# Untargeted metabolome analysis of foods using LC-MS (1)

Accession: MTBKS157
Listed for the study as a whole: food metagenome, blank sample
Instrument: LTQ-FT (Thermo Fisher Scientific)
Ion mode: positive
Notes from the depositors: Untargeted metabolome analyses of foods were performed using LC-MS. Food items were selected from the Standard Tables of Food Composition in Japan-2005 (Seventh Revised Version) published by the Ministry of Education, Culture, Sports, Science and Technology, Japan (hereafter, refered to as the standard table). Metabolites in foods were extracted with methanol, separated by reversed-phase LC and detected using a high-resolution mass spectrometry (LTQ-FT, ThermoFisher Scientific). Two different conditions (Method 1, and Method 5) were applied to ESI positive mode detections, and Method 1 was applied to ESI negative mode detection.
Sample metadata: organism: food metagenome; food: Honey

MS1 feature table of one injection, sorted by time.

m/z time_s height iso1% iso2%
506.179 1095 2.1e4 - -
308.105 1095 1.8e4 - -
342.139 1095 1.5e4 - -
259.081 1095 1.3e4 - -
789.188 1097 4.7e4 - -
552.438 1097 4.1e4 - -
920.711 1097 2.7e4 - -
295.102 1097 1.4e4 - -
613.820 1098 6.0e4 - -
394.603 1098 3.4e4 - -
424.952 1098 3.3e4 - -
488.168 1098 2.9e4 - -
1109.493 1098 1.4e4 - -
325.107 1100 4.4e4 - -
394.593 1100 1.9e4 - -
240.108 1100 1.5e4 - -
460.359 1100 1.4e4 - -
397.133 1100 1.4e4 - -
145.049 1101 3.1e4 - -
290.095 1103 2.3e4 - -
451.144 1103 2.0e4 - -
427.144 1103 1.7e4 - -
342.139 1103 1.4e4 - -
384.149 1104 1.3e4 - -
270.118 1106 1.3e4 - -
388.093 1108 2.7e4 33 -
325.117 1108 2.3e4 - -
552.430 1110 3.6e4 - -
920.703 1110 2.7e4 - -
460.115 1110 1.4e4 - -
394.598 1111 4.5e4 - -
522.202 1111 2.4e4 - -
247.081 1111 2.1e4 - -
342.139 1111 2.0e4 - -
368.291 1111 1.6e4 - -
308.105 1111 1.5e4 - -
271.081 1113 2.9e4 - -
469.154 1113 2.6e4 - -
488.168 1113 2.5e4 - -
427.144 1113 1.7e4 - -
295.102 1113 1.6e4 - -
388.093 1114 2.7e4 32 -
240.108 1114 1.4e4 - -
789.204 1116 4.6e4 - -
414.045 1116 3.9e4 - -
327.117 1116 3.7e4 - -
502.226 1116 1.8e4 - -
298.114 1117 6.3e4 - -
552.450 1117 3.9e4 - -
460.377 1117 2.2e4 - -
1109.517 1117 1.8e4 - -
298.112 1117 1.7e4 - -
501.181 1119 3.2e4 - -
460.167 1119 2.6e4 - -
253.092 1119 2.3e4 - -
280.104 1119 2.2e4 - -
325.118 1119 2.2e4 - -
372.113 1119 1.4e4 - -
145.050 1119 1.3e4 - -
274.092 1120 7.0e4 - -
271.081 1120 2.9e4 - -
649.218 1120 1.6e4 - -
367.123 1120 1.4e4 - -
259.081 1120 1.4e4 - -
307.083 1120 1.3e4 - -
613.812 1122 7.5e4 - -
690.539 1122 7.3e4 - -
388.109 1122 5.9e4 - -
469.136 1122 4.7e4 - -
421.181 1122 4.4e4 - -
775.210 1122 4.1e4 - -
424.951 1122 4.0e4 - -
502.214 1122 3.2e4 - -
460.363 1122 2.8e4 - -
844.081 1122 1.9e4 - -
145.049 1122 1.8e4 - -
368.296 1122 1.8e4 - -
261.097 1122 1.5e4 - -
312.144 1123 6.6e4 - -
613.798 1123 4.9e4 - -
668.238 1123 4.5e4 - -
342.154 1123 4.4e4 - -
310.113 1123 3.9e4 - -
504.207 1123 3.0e4 - -
394.587 1123 3.0e4 - -
937.263 1123 2.5e4 - -
469.154 1123 2.0e4 - -
325.102 1123 1.8e4 - -
450.785 1123 1.7e4 - -
750.983 1123 1.6e4 - -
520.962 1123 1.5e4 - -
427.144 1123 1.4e4 - -
613.836 1125 7.8e4 - -
690.560 1125 7.5e4 - -
789.211 1125 6.0e4 - -
394.611 1125 3.6e4 - -
728.260 1125 3.6e4 - -
613.846 1125 2.2e4 - -
312.142 1125 1.9e4 - -
440.140 1125 1.4e4 - -
182.080 1126 6.1e4 - -
326.123 1126 5.8e4 - -
424.966 1126 4.8e4 - -
920.737 1126 3.4e4 - -
473.176 1126 1.9e4 - -
596.217 1126 1.6e4 - -
489.178 1126 1.5e4 - -
613.823 1127 6.6e4 - -
456.207 1127 5.8e4 - -
394.606 1127 4.4e4 - -
424.959 1127 4.0e4 - -
552.228 1127 3.6e4 - -
848.302 1127 3.5e4 56 -
624.212 1127 3.2e4 - -
460.370 1127 3.0e4 - -
920.713 1127 2.6e4 - -
318.119 1127 1.9e4 - -
786.264 1127 1.7e4 - -
596.254 1127 1.4e4 - -
618.260 1129 1.4e4 - -
963.528 1129 1.4e4 - -
440.148 1129 1.3e4 - -
536.159 1129 1.3e4 - -
434.165 1130 6.0e4 21 -
529.202 1130 4.9e4 - -
460.181 1130 2.8e4 - -
470.165 1130 2.2e4 - -
448.538 1130 1.7e4 - -
520.084 1130 1.7e4 - -
690.519 1131 7.5e4 - -
552.422 1131 5.1e4 - -
363.155 1131 4.9e4 22 -
488.175 1131 4.6e4 - -
394.591 1131 4.2e4 - -
424.944 1131 3.5e4 - -
920.690 1131 2.9e4 - -
404.154 1131 2.7e4 - -
460.354 1131 2.6e4 - -
223.107 1131 2.4e4 - -
368.286 1131 1.6e4 - -
690.494 1131 1.6e4 - -
424.932 1131 1.5e4 - -
957.124 1131 1.4e4 - -
638.041 1131 1.4e4 - -
223.108 1133 3.5e4 - -
183.084 1133 2.0e4 - -
749.419 1133 1.7e4 - -
449.378 1133 1.3e4 - -
430.156 1135 4.0e4 - -
576.097 1135 3.1e4 - -
424.973 1135 2.0e4 - -
552.463 1135 2.0e4 - -
295.158 1135 1.5e4 - -
524.186 1136 3.3e4 32 -
424.939 1136 2.6e4 - -
327.116 1136 1.9e4 - -
371.144 1136 1.7e4 - -
552.439 1138 4.5e4 - -
424.956 1138 3.3e4 - -
502.221 1138 2.5e4 - -
920.710 1138 2.0e4 - -
572.357 1138 1.9e4 - -
253.091 1138 1.8e4 - -
414.045 1139 7.9e4 - -
690.547 1139 6.3e4 - -
312.165 1139 6.3e4 16 -
636.269 1141 1.9e4 - -
298.061 1141 1.4e4 - -
474.217 1143 3.5e4 - -
253.091 1143 1.9e4 - -
325.107 1143 1.6e4 - -
488.175 1144 2.4e4 22 -
261.097 1144 1.3e4 - -
289.091 1146 6.5e4 19 -
505.175 1146 2.8e4 - -
388.092 1146 1.6e4 - -
424.964 1149 1.6e4 - -
343.123 1152 2.8e4 - -
271.081 1152 1.5e4 - -
456.207 1157 5.3e4 - -
298.062 1157 1.8e4 - -
367.149 1157 1.8e4 - -
388.093 1157 1.6e4 - -
1381.011 1158 2.1e4 - -
325.107 1158 1.7e4 - -
360.149 1160 3.9e4 12 -
613.826 1160 2.9e4 - -
522.202 1160 2.0e4 - -
460.361 1162 1.7e4 - -
552.422 1163 2.8e4 - -
394.592 1163 2.4e4 - -
253.092 1163 1.7e4 - -
487.165 1165 4.4e4 - -
594.108 1165 3.1e4 - -
738.150 1165 3.0e4 31 -
367.149 1165 2.1e4 - -
1104.817 1165 1.9e4 - -
412.050 1165 1.6e4 - -
667.227 1166 2.0e4 - -
547.212 1166 2.0e4 - -
869.302 1166 1.7e4 - -
613.789 1168 2.4e4 - -
738.148 1168 2.3e4 40 -
295.158 1168 2.1e4 - -
690.509 1168 2.1e4 - -
649.217 1168 1.6e4 - -
223.081 1168 1.4e4 - -
552.412 1168 1.4e4 - -
709.264 1170 1.9e4 36 -
198.097 1170 1.3e4 - -
325.107 1171 1.5e4 - -
289.091 1173 5.3e4 17 -
385.092 1173 3.0e4 - -
613.837 1173 2.7e4 - -
789.211 1173 2.3e4 - -
394.612 1173 1.4e4 - -
343.123 1175 2.4e4 - -
394.606 1175 1.6e4 - -
690.544 1176 3.8e4 - -
552.433 1176 2.3e4 - -
394.600 1176 2.0e4 - -
424.953 1176 2.0e4 - -
788.267 1176 1.9e4 36 -
1381.035 1176 1.8e4 - -
265.091 1176 1.8e4 - -
920.715 1176 1.4e4 - -
502.214 1176 1.4e4 - -
163.060 1178 2.0e4 - -
269.088 1180 4.2e4 - -
613.800 1181 3.7e4 - -
552.179 1181 2.9e4 - -
789.156 1181 2.6e4 - -
552.416 1181 2.2e4 - -
542.165 1181 1.9e4 - -
424.938 1181 1.8e4 - -
394.588 1181 1.6e4 - -
502.202 1181 1.4e4 - -
537.168 1183 2.0e4 - -
271.081 1183 1.4e4 - -
269.088 1184 5.1e4 - -
552.424 1184 2.8e4 - -
424.943 1184 1.9e4 - -
502.206 1184 1.5e4 - -
367.149 1186 1.6e4 - -
527.154 1186 1.5e4 - -
307.102 1187 5.0e4 - -
613.833 1187 3.2e4 - -
552.446 1187 2.2e4 - -
502.226 1187 1.5e4 - -
145.049 1187 1.4e4 - -
394.606 1189 1.4e4 - -
636.269 1192 2.9e4 - -
438.196 1192 2.2e4 - -
474.217 1194 6.8e4 17 -
312.165 1196 5.1e4 17 -
613.805 1197 3.2e4 - -
394.592 1197 2.0e4 - -
552.451 1199 2.0e4 - -
460.374 1199 1.5e4 - -
920.729 1199 1.4e4 - -
690.554 1200 3.3e4 - -
613.825 1200 3.2e4 - -
424.964 1200 1.7e4 - -
289.091 1203 4.6e4 16 -
424.956 1203 2.0e4 - -
394.600 1203 1.8e4 - -
367.149 1203 1.7e4 - -
502.219 1203 1.4e4 - -
690.538 1205 3.6e4 - -
204.086 1208 7.6e4 - -
613.792 1208 2.2e4 - -
552.416 1208 1.6e4 - -
613.832 1212 2.5e4 - -
253.092 1212 1.9e4 - -
367.149 1212 1.7e4 - -
391.283 1212 1.4e4 - -
690.501 1213 1.6e4 - -
613.780 1213 1.4e4 - -
725.259 1215 1.9e4 28 -
613.803 1220 3.1e4 - -
690.527 1220 3.1e4 - -
789.169 1220 2.3e4 - -
709.264 1220 1.8e4 - -
1381.006 1220 1.6e4 - -
163.060 1220 1.6e4 - -
920.692 1220 1.4e4 - -
394.595 1220 1.4e4 - -
385.092 1225 2.8e4 - -
394.605 1225 1.9e4 - -
1381.044 1225 1.7e4 - -
789.184 1227 2.4e4 - -
204.086 1228 6.8e4 - -
289.091 1230 3.5e4 - -
576.097 1231 4.4e4 - -
594.108 1231 2.3e4 - -
388.093 1231 2.0e4 - -
394.605 1233 1.8e4 - -
424.960 1233 1.7e4 - -
613.838 1235 3.2e4 - -
552.455 1235 2.0e4 - -
424.967 1235 1.9e4 - -
789.197 1236 2.0e4 - -
163.060 1238 1.8e4 - -
343.123 1240 1.9e4 - -
286.092 1240 1.3e4 - -
594.107 1243 1.7e4 - -
265.092 1243 1.4e4 - -
204.086 1245 6.5e4 - -
576.097 1245 3.5e4 - -
487.165 1245 2.2e4 - -
298.062 1247 1.6e4 - -
388.093 1247 1.5e4 - -
613.814 1248 2.8e4 - -
713.259 1248 1.8e4 38 -
371.144 1250 3.9e4 24 -
690.540 1250 3.0e4 - -
552.435 1250 1.9e4 - -
326.116 1252 4.9e4 9 -
552.424 1252 1.5e4 - -
491.194 1253 1.9e4 - -
394.596 1253 1.4e4 - -
424.950 1253 1.3e4 - -
789.187 1256 1.9e4 - -
460.370 1256 1.4e4 - -
789.171 1258 2.2e4 - -
552.427 1260 1.8e4 - -
613.832 1265 2.7e4 - -
282.154 1265 1.9e4 - -
424.959 1265 1.6e4 - -
518.034 1267 3.4e4 19 -
253.092 1270 1.4e4 - -
552.411 1272 1.7e4 - -
394.583 1272 1.3e4 - -
204.086 1273 5.6e4 - -
613.788 1273 2.5e4 - -
358.149 1277 1.4e4 - -
552.430 1278 1.7e4 - -
394.592 1280 1.6e4 - -
690.529 1281 2.9e4 - -
163.060 1283 1.8e4 - -
613.803 1285 2.8e4 - -
613.784 1286 2.8e4 - -
552.409 1286 2.0e4 - -
163.060 1286 1.8e4 - -
388.093 1286 1.6e4 - -
394.580 1286 1.6e4 - -
424.932 1286 1.4e4 - -
690.520 1288 3.0e4 - -
789.163 1288 2.1e4 - -
343.123 1288 1.5e4 - -
394.588 1288 1.4e4 - -
576.097 1289 5.6e4 27 -
594.107 1289 2.1e4 - -
424.943 1289 1.6e4 - -
1381.006 1289 1.6e4 - -
522.202 1291 2.0e4 - -
552.431 1291 1.8e4 - -
738.150 1291 1.7e4 28 -
394.596 1293 1.5e4 - -
690.488 1294 2.5e4 - -
613.771 1294 2.2e4 - -
204.086 1302 5.4e4 - -
298.062 1302 1.7e4 - -
690.509 1304 1.8e4 - -
289.091 1307 3.2e4 17 -
613.815 1307 2.6e4 - -
690.541 1307 2.6e4 - -
789.186 1307 1.8e4 - -
552.436 1307 1.7e4 - -
491.194 1309 1.4e4 - -
613.792 1310 2.4e4 - -
552.415 1310 1.6e4 - -
307.102 1312 3.3e4 - -
690.493 1312 1.5e4 - -
1380.986 1315 1.5e4 - -
388.093 1315 1.5e4 - -
298.062 1317 1.4e4 - -
343.123 1320 1.4e4 - -
163.060 1324 1.8e4 - -
613.794 1327 2.4e4 - -
538.212 1327 2.0e4 26 -
789.154 1327 1.9e4 - -
376.160 1329 2.1e4 19 -
529.202 1329 1.3e4 - -
690.507 1330 2.1e4 - -
613.785 1330 2.0e4 - -
204.086 1334 4.9e4 - -
576.097 1334 1.3e4 - -
204.086 1337 3.0e4 - -
789.176 1337 1.4e4 - -
690.495 1339 1.7e4 - -
613.772 1339 1.7e4 - -
391.284 1342 1.4e4 - -
613.797 1344 2.4e4 - -
613.819 1346 1.6e4 - -
552.423 1346 1.5e4 - -
204.086 1347 4.6e4 - -
690.545 1347 1.5e4 - -
424.938 1349 1.4e4 - -
289.091 1352 2.5e4 17 -
